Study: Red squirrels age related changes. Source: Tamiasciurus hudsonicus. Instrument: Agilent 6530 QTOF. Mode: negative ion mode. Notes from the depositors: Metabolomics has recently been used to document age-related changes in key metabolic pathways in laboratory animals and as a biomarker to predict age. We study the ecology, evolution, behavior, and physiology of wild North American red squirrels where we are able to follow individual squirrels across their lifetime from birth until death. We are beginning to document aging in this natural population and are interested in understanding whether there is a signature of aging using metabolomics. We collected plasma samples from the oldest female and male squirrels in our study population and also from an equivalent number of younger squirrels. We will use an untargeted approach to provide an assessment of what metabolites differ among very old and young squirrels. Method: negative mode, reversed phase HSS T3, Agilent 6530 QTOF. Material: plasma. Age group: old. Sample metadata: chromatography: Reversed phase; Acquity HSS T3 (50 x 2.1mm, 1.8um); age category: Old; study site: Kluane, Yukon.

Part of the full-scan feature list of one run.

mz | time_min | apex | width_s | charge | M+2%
267.195 | 20.49 | 2.2e3 | 10 | - | -
475.306 | 20.50 | 3.5e3 | 5 | 1 | 11
809.433 | 20.51 | 2.5e3 | 5 | 1 | 24
267.197 | 20.51 | 2.2e3 | 6 | - | -
485.258 | 20.52 | 1.6e3 | 20 | - | -
612.318 | 20.53 | 3.8e3 | 5 | 1 | 14
242.946 | 20.53 | 2.0e3 | 71 | - | -
465.211 | 20.54 | 1.0e4 | 5 | 1 | 7
455.183 | 20.54 | 3.6e3 | 5 | 1 | 37
433.201 | 20.54 | 3.5e3 | 5 | 1 | 41
795.452 | 20.54 | 2.4e3 | 4 | 1 | 19
533.200 | 20.54 | 1.9e3 | 5 | 1 | -
497.149 | 20.54 | 1.5e3 | 4 | 1 | -
279.198 | 20.54 | 1.5e3 | 6 | - | -
405.228 | 20.55 | 2.2e3 | 5 | - | -
627.376 | 20.56 | 2.0e3 | 5 | 1 | -
453.284 | 20.59 | 3.6e3 | 5 | 1 | -
443.257 | 20.59 | 2.6e3 | 6 | - | -
651.374 | 20.59 | 2.4e3 | 5 | 1 | 22
667.406 | 20.59 | 2.1e3 | 5 | 1 | -
475.274 | 20.59 | 1.7e3 | 4 | 1 | -
241.179 | 20.59 | 1.7e3 | 5 | - | -
499.293 | 20.61 | 4.6e3 | 12 | 1 | 10
604.326 | 20.61 | 1.7e3 | 11 | 1 | -
385.202 | 20.62 | 5.3e3 | 5 | 1 | -
580.325 | 20.62 | 5.1e3 | 5 | 1 | -
623.380 | 20.62 | 3.2e3 | 4 | 1 | -
471.246 | 20.62 | 2.0e3 | 6 | 1 | -
453.191 | 20.62 | 1.8e3 | 5 | - | -
243.196 | 20.64 | 2.1e3 | 5 | - | -
248.961 | 20.64 | 1.9e3 | 81 | - | -
247.083 | 20.66 | 1.5e3 | 47 | - | -
403.211 | 20.67 | 5.0e3 | 5 | 1 | -
371.200 | 20.68 | 3.4e3 | 5 | 1 | 52
471.235 | 20.68 | 2.0e3 | 4 | - | -
393.184 | 20.68 | 1.7e3 | 4 | 1 | -
315.249 | 20.69 | 2.0e3 | 8 | - | -
315.198 | 20.69 | 3.2e3 | 5 | - | -
391.285 | 20.70 | 5.8e3 | 5 | 1 | -
377.267 | 20.71 | 1.5e3 | 3 | - | -
